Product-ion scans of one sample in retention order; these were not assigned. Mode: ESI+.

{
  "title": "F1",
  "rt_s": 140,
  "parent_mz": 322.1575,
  "peak_list": [[127.040, 72], [177.011, 78], [177.047, 72], [188.984, 104], [190.044, 84], [196.074, 122], [197.009, 64], [200.861, 72], [207.064, 72], [231.029, 64], [238.990, 78], [239.026, 87], [252.009, 87], [302.959, 93], [303.098, 67], [303.142, 1000], [312.899, 72], [322.159, 238]]
}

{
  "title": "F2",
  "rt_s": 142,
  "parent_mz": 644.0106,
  "peak_list": [[194.930, 80], [215.098, 80], [244.942, 83], [281.085, 105], [303.098, 126], [311.017, 148], [389.056, 86], [398.964, 92], [447.927, 74], [478.016, 83], [482.565, 92], [508.182, 83], [557.892, 98], [570.946, 74], [602.023, 237], [632.461, 92], [641.005, 83], [644.010, 1000]]
}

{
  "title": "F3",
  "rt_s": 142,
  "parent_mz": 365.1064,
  "peak_list": [[117.091, 78], [127.017, 81], [203.051, 88], [219.040, 94], [234.960, 75], [239.121, 91], [249.085, 65], [253.007, 84], [257.915, 117], [285.029, 81], [289.007, 75], [293.935, 75], [312.014, 120], [317.086, 71], [319.112, 117], [324.092, 81], [347.096, 123], [365.104, 1000]]
}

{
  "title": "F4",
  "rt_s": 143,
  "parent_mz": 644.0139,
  "peak_list": [[117.053, 73], [164.956, 76], [185.048, 76], [221.076, 98], [303.160, 76], [305.085, 73], [357.198, 73], [368.027, 84], [399.945, 76], [446.145, 73], [451.216, 87], [478.094, 79], [481.477, 79], [573.888, 81], [602.036, 89], [602.960, 76], [641.517, 81], [644.008, 1000]]
}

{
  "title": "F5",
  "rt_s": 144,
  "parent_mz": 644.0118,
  "peak_list": [[141.055, 63], [187.047, 76], [202.978, 66], [210.955, 81], [223.030, 68], [235.046, 86], [270.822, 78], [310.094, 71], [382.960, 68], [411.117, 71], [415.005, 66], [457.096, 76], [491.524, 99], [521.586, 66], [580.071, 68], [641.003, 94], [641.497, 71], [644.015, 1000]]
}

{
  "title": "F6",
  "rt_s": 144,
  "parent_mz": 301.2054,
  "peak_list": [[89.059, 249], [133.087, 215], [177.112, 129], [283.175, 1000], [284.179, 113], [285.175, 35]]
}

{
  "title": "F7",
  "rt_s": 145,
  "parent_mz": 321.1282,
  "peak_list": [[319.137, 1000], [319.243, 30], [321.130, 229]]
}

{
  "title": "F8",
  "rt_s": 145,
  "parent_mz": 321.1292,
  "peak_list": [[261.131, 83], [319.137, 1000], [321.132, 107]]
}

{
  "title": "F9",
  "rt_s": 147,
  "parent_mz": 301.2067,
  "peak_list": [[89.060, 344], [133.087, 218], [134.090, 33], [164.999, 33], [177.113, 131], [195.122, 44], [234.090, 34], [239.143, 43], [283.134, 34], [283.175, 1000], [284.180, 139]]
}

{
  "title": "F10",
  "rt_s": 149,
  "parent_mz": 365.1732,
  "peak_list": [[120.079, 423], [171.140, 366], [206.973, 408], [211.964, 592], [254.933, 253], [256.972, 465], [263.972, 268], [265.078, 268], [287.052, 310], [301.066, 296], [317.083, 282], [321.123, 296], [322.138, 451], [329.706, 479], [345.102, 310], [347.098, 915], [347.171, 1000]]
}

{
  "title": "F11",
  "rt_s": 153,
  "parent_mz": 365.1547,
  "peak_list": [[207.024, 33], [208.063, 34], [251.093, 36], [257.089, 36], [267.006, 44], [279.040, 31], [288.147, 39], [347.098, 72], [363.164, 1000], [365.158, 360]]
}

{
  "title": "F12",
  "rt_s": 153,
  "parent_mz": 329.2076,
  "peak_list": [[89.060, 834], [90.062, 33], [133.086, 1000], [134.087, 74], [177.113, 394], [195.131, 71], [221.139, 53], [239.148, 111], [283.173, 86], [297.090, 35], [327.204, 775]]
}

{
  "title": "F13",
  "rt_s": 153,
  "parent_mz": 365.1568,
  "peak_list": [[132.995, 35], [203.039, 32], [204.961, 40], [239.026, 32], [275.991, 42], [306.160, 31], [307.064, 38], [319.134, 43], [331.200, 48], [347.098, 61], [354.095, 38], [362.950, 32], [363.107, 33], [363.163, 1000], [365.158, 996]]
}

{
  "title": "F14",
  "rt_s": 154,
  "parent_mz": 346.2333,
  "peak_list": [[89.059, 420], [90.063, 56], [133.086, 446], [134.088, 45], [177.112, 210], [178.110, 40], [283.170, 52], [327.201, 1000], [328.205, 326], [329.207, 81], [344.229, 73]]
}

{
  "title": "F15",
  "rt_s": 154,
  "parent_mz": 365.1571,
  "peak_list": [[305.157, 96], [363.162, 1000], [365.156, 521]]
}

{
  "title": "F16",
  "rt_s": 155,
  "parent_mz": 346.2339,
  "peak_list": [[89.059, 452], [133.086, 457], [177.113, 115], [178.115, 36], [221.139, 48], [327.201, 1000], [328.204, 286], [329.204, 53], [344.224, 54]]
}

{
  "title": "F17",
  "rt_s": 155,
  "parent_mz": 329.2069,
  "peak_list": [[89.059, 1000], [90.060, 53], [131.070, 34], [133.086, 884], [134.091, 34], [177.113, 391], [178.118, 129], [195.127, 41], [239.152, 105], [283.172, 45], [327.200, 843]]
}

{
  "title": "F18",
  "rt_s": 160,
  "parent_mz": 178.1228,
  "peak_list": [[91.056, 141], [107.055, 107], [119.050, 166], [120.053, 82], [128.978, 41], [173.040, 73], [178.125, 1000]]
}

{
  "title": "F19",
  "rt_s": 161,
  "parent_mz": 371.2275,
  "peak_list": [[89.060, 610], [91.065, 33], [133.087, 1000], [134.089, 50], [177.112, 329], [178.115, 77], [185.979, 32], [194.130, 34], [221.141, 133], [239.147, 63], [254.928, 41], [265.170, 43], [288.982, 47], [297.987, 39], [323.330, 34], [327.200, 136], [366.800, 49], [371.230, 733]]
}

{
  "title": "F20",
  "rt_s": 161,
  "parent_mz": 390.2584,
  "peak_list": [[89.059, 474], [133.085, 420], [134.089, 37], [177.112, 194], [221.136, 52], [283.176, 53], [327.202, 35], [371.228, 1000], [372.235, 202], [373.232, 68], [388.253, 144]]
}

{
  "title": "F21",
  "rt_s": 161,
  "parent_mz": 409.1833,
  "peak_list": [[87.044, 46], [96.051, 39], [123.087, 37], [151.094, 36], [171.142, 39], [183.075, 60], [276.010, 56], [280.806, 46], [297.033, 47], [297.956, 47], [298.935, 36], [328.118, 55], [360.932, 45], [363.167, 37], [365.137, 39], [407.188, 1000], [407.253, 47], [409.184, 481]]
}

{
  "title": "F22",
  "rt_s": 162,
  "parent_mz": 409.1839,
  "peak_list": [[191.113, 36], [233.072, 26], [251.083, 27], [276.989, 33], [281.126, 25], [281.185, 22], [283.057, 26], [293.144, 29], [314.094, 29], [323.227, 26], [363.168, 44], [380.284, 44], [381.008, 31], [381.144, 22], [393.121, 24], [407.143, 62], [407.191, 705], [409.182, 1000]]
}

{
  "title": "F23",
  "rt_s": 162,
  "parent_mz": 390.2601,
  "peak_list": [[89.059, 333], [133.086, 343], [177.112, 199], [221.141, 45], [283.179, 35], [371.227, 1000], [372.229, 236], [373.232, 36], [388.254, 133]]
}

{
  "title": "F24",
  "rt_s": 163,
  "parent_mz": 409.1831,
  "peak_list": [[341.229, 32], [349.182, 125], [407.191, 1000], [409.185, 536]]
}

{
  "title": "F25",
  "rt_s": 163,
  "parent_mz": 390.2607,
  "peak_list": [[89.060, 412], [133.086, 399], [134.090, 32], [177.113, 222], [221.137, 47], [283.177, 37], [327.202, 43], [371.228, 1000], [372.232, 273], [373.235, 72], [388.252, 160]]
}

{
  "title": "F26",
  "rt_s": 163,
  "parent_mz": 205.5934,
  "peak_list": [[83.087, 248], [110.878, 275], [121.062, 248], [124.992, 220], [161.063, 550], [163.028, 725], [183.080, 1000], [184.991, 284]]
}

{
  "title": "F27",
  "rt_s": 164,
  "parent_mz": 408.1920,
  "peak_list": [[120.014, 28], [167.030, 29], [189.041, 27], [230.899, 38], [253.089, 49], [294.079, 49], [319.136, 27], [335.167, 38], [339.219, 39], [341.079, 28], [349.186, 565], [349.247, 32], [350.185, 76], [361.133, 28], [369.962, 42], [371.234, 32], [406.164, 56], [408.192, 1000]]
}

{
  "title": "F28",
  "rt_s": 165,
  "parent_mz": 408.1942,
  "peak_list": [[117.017, 71], [145.022, 59], [164.068, 57], [172.134, 59], [215.086, 50], [244.888, 41], [250.929, 62], [255.262, 43], [267.170, 48], [286.033, 52], [287.081, 52], [289.235, 36], [299.192, 59], [319.131, 64], [322.223, 48], [349.188, 465], [350.186, 68], [408.195, 1000]]
}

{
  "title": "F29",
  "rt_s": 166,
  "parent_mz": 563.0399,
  "peak_list": [[156.016, 88], [157.016, 39], [172.007, 34], [196.990, 38], [214.985, 42], [218.050, 53], [219.126, 36], [271.034, 34], [293.014, 1000], [294.015, 252], [294.141, 52], [295.015, 108], [311.029, 51], [346.021, 64], [363.013, 147], [416.956, 42], [480.049, 39], [520.511, 39]]
}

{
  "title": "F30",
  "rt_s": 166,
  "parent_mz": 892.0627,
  "peak_list": [[156.010, 230], [270.966, 43], [271.032, 466], [272.033, 53], [293.010, 46], [331.948, 39], [477.993, 31], [540.007, 74], [558.029, 32], [622.028, 1000], [623.027, 126]]
}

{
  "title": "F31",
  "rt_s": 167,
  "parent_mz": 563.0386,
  "peak_list": [[156.015, 35], [271.032, 38], [290.006, 32], [293.014, 1000], [294.016, 232], [295.011, 153], [311.024, 51], [347.013, 32]]
}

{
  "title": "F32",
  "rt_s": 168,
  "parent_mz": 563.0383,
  "peak_list": [[156.013, 98], [271.033, 57], [293.014, 1000], [294.015, 195], [295.010, 131], [296.016, 35], [311.023, 56], [344.999, 44]]
}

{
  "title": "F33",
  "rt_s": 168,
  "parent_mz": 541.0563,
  "peak_list": [[92.051, 34], [116.025, 46], [156.011, 559], [158.007, 31], [271.032, 1000], [272.032, 51], [273.028, 120]]
}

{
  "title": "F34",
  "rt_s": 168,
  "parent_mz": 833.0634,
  "peak_list": [[272.033, 32], [293.014, 1000], [294.017, 111], [295.009, 109], [305.018, 30], [563.037, 170]]
}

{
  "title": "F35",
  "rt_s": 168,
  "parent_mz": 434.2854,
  "peak_list": [[89.059, 355], [133.086, 391], [177.112, 150], [178.117, 38], [221.139, 67], [371.227, 47], [415.254, 1000], [416.258, 209], [417.257, 48], [432.279, 284]]
}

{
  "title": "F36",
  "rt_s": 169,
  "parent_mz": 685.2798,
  "peak_list": [[89.058, 82], [133.082, 103], [177.113, 48], [260.996, 53], [271.033, 183], [292.839, 67], [298.064, 48], [327.204, 105], [356.881, 72], [363.002, 48], [415.255, 1000], [416.258, 196], [491.356, 50], [521.078, 57], [533.949, 55], [574.128, 51], [603.954, 70], [622.025, 78]]
}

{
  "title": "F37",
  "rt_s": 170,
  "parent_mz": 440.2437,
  "peak_list": [[437.236, 713], [438.239, 1000], [440.245, 40]]
}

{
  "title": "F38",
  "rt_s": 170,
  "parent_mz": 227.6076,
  "peak_list": [[84.958, 500], [112.077, 233], [139.056, 344], [141.941, 222], [143.005, 367], [144.997, 378], [147.039, 467], [161.065, 955], [161.091, 256], [163.030, 733], [181.095, 233], [183.081, 311], [187.110, 333], [205.091, 1000], [205.966, 278], [206.073, 333], [207.053, 511], [209.123, 222]]
}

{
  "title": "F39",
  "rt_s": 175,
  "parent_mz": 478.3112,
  "peak_list": [[89.060, 325], [133.086, 349], [177.113, 200], [221.138, 94], [265.165, 40], [371.227, 35], [415.254, 35], [459.280, 1000], [460.284, 257], [461.284, 50], [476.306, 589], [478.312, 39]]
}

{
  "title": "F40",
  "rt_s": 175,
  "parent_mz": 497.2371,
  "peak_list": [[229.004, 21], [236.266, 20], [266.013, 21], [349.186, 20], [363.180, 21], [413.701, 21], [415.246, 21], [434.985, 20], [445.006, 24], [479.981, 20], [495.240, 665], [497.236, 1000]]
}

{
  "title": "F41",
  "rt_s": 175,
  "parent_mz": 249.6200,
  "peak_list": [[145.016, 274], [148.053, 124], [153.023, 101], [161.063, 323], [163.030, 177], [163.061, 109], [174.072, 105], [183.079, 564], [184.075, 105], [189.044, 579], [205.091, 282], [207.054, 601], [215.055, 113], [218.093, 124], [225.021, 117], [227.108, 1000], [233.072, 154], [240.112, 120]]
}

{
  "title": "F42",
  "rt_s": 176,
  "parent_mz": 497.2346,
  "peak_list": [[437.241, 90], [495.241, 1000], [497.237, 626]]
}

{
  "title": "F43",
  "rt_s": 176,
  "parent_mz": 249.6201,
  "peak_list": [[109.103, 176], [145.017, 218], [148.082, 165], [161.065, 803], [163.026, 250], [164.047, 154], [174.079, 149], [183.079, 1000], [189.044, 351], [200.042, 144], [205.096, 862], [207.053, 383], [215.028, 261], [223.201, 207], [225.060, 133], [227.102, 713], [233.073, 388], [234.073, 250]]
}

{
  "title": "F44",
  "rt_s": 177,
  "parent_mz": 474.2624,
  "peak_list": [[87.044, 43], [89.060, 385], [103.039, 45], [133.087, 425], [134.090, 62], [147.068, 31], [177.112, 267], [221.140, 58], [415.249, 32], [459.282, 1000], [460.290, 216]]
}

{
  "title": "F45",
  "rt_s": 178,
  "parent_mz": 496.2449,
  "peak_list": [[199.042, 76], [217.093, 54], [226.074, 58], [276.150, 60], [299.987, 58], [307.060, 60], [324.152, 71], [365.097, 51], [368.096, 58], [375.247, 54], [436.083, 54], [437.233, 583], [438.238, 121], [455.510, 69], [460.133, 69], [476.269, 60], [479.254, 71], [496.243, 1000]]
}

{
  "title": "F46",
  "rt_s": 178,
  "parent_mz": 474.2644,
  "peak_list": [[89.061, 492], [90.063, 99], [133.085, 416], [163.095, 41], [169.012, 45], [177.115, 246], [213.049, 46], [221.138, 102], [265.162, 47], [288.933, 48], [309.190, 66], [313.016, 45], [327.195, 56], [336.993, 42], [371.223, 50], [415.248, 46], [459.281, 1000], [460.283, 191]]
}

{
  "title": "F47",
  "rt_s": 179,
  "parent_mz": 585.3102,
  "peak_list": [[187.043, 127], [271.133, 98], [277.093, 147], [278.124, 137], [290.102, 117], [310.998, 107], [322.112, 101], [347.137, 137], [442.904, 104], [476.017, 107], [511.346, 101], [525.282, 101], [541.210, 166], [541.250, 749], [542.268, 189], [558.018, 130], [567.299, 153], [585.305, 1000]]
}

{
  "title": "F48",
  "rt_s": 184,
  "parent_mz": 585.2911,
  "peak_list": [[99.044, 18], [161.138, 22], [195.026, 19], [238.945, 23], [260.103, 20], [264.102, 24], [390.057, 19], [396.021, 19], [411.119, 25], [430.164, 25], [433.467, 26], [510.491, 27], [514.020, 25], [521.254, 18], [558.037, 25], [583.294, 511], [583.366, 18], [585.290, 1000]]
}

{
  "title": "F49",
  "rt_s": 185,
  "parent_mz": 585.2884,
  "peak_list": [[163.012, 31], [174.057, 24], [207.980, 30], [299.103, 24], [331.173, 42], [353.009, 27], [359.423, 26], [491.121, 23], [512.117, 34], [525.293, 30], [579.952, 31], [583.219, 44], [583.295, 753], [585.292, 1000]]
}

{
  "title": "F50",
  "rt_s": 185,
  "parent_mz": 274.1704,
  "peak_list": [[89.060, 979], [158.928, 426], [177.112, 1000], [180.987, 574], [193.909, 426], [194.007, 638], [234.948, 426], [255.033, 596], [264.065, 532], [265.065, 532], [274.172, 426]]
}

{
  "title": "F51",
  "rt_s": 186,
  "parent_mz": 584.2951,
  "peak_list": [[128.942, 31], [157.044, 33], [275.975, 39], [291.016, 43], [319.356, 44], [340.149, 39], [371.976, 41], [376.019, 46], [409.000, 37], [415.253, 36], [452.224, 58], [500.020, 33], [525.286, 372], [526.290, 57], [527.292, 46], [547.185, 32], [582.624, 37], [584.300, 1000]]
}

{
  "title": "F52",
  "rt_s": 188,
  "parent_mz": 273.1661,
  "peak_list": [[88.077, 73], [137.097, 61], [149.088, 87], [164.005, 61], [183.947, 89], [185.917, 78], [237.112, 73], [239.131, 47], [273.168, 1000]]
}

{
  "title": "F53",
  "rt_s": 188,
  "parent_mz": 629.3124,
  "peak_list": [[188.074, 27], [192.884, 19], [196.932, 23], [269.128, 27], [311.116, 18], [336.978, 19], [365.105, 39], [454.262, 21], [455.857, 25], [457.092, 18], [511.530, 28], [558.021, 39], [566.956, 21], [619.797, 22], [626.045, 26], [627.166, 19], [627.318, 480], [629.315, 1000]]
}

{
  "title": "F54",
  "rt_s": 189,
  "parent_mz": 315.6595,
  "peak_list": [[89.059, 319], [145.016, 254], [157.018, 173], [161.067, 238], [163.027, 161], [177.111, 254], [189.043, 260], [205.091, 146], [207.051, 142], [218.098, 353], [251.080, 297], [271.132, 511], [277.097, 294], [293.144, 1000], [294.145, 152], [303.109, 208], [311.984, 164], [315.659, 722]]
}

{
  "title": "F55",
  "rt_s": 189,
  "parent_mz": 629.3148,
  "peak_list": [[81.069, 40], [133.118, 26], [230.030, 29], [315.659, 60], [332.219, 39], [334.932, 26], [564.183, 29], [569.304, 66], [579.524, 37], [622.726, 28], [627.320, 854], [629.313, 1000]]
}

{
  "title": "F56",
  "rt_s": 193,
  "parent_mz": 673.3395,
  "peak_list": [[190.072, 39], [233.050, 31], [288.155, 23], [290.005, 41], [315.173, 23], [317.131, 27], [356.047, 23], [377.722, 29], [443.103, 35], [473.471, 36], [477.947, 47], [535.183, 28], [539.268, 31], [541.894, 25], [576.795, 29], [580.589, 25], [671.342, 702], [673.344, 1000]]
}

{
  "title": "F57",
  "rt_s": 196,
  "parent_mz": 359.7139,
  "peak_list": [[80.056, 103], [89.059, 1000], [133.087, 503], [144.077, 761], [166.091, 869], [177.114, 388], [188.104, 827], [207.055, 112], [210.116, 318], [218.100, 169], [232.127, 123], [233.071, 91], [240.115, 109], [315.160, 106], [337.168, 137], [340.718, 138], [351.201, 412], [351.706, 112]]
}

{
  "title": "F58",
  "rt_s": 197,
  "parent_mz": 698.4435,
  "peak_list": [[87.044, 39], [89.060, 381], [131.072, 34], [133.086, 341], [177.112, 149], [679.413, 271], [680.413, 77], [696.435, 1000], [698.446, 75]]
}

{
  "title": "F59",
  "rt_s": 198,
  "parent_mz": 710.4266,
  "peak_list": [[87.041, 114], [89.057, 151], [121.079, 114], [133.086, 238], [147.068, 158], [279.158, 121], [285.900, 107], [398.020, 107], [456.996, 128], [500.043, 111], [535.924, 104], [590.935, 121], [605.021, 121], [607.606, 104], [631.489, 114], [657.366, 289], [693.384, 232], [710.416, 1000]]
}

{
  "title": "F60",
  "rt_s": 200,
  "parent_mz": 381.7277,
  "peak_list": [[87.047, 113], [89.060, 760], [107.072, 103], [133.087, 1000], [144.077, 692], [166.090, 655], [177.115, 308], [188.103, 581], [199.126, 137], [210.116, 677], [221.136, 154], [232.130, 290], [265.168, 104], [276.155, 122], [309.197, 112], [329.181, 103], [373.212, 929], [373.716, 342]]
}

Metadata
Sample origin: Homo sapiens
Instrument: maXis
Study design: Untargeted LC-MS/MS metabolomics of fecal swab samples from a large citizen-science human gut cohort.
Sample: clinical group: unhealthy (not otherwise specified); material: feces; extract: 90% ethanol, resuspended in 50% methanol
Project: AmericanGut3K dataset
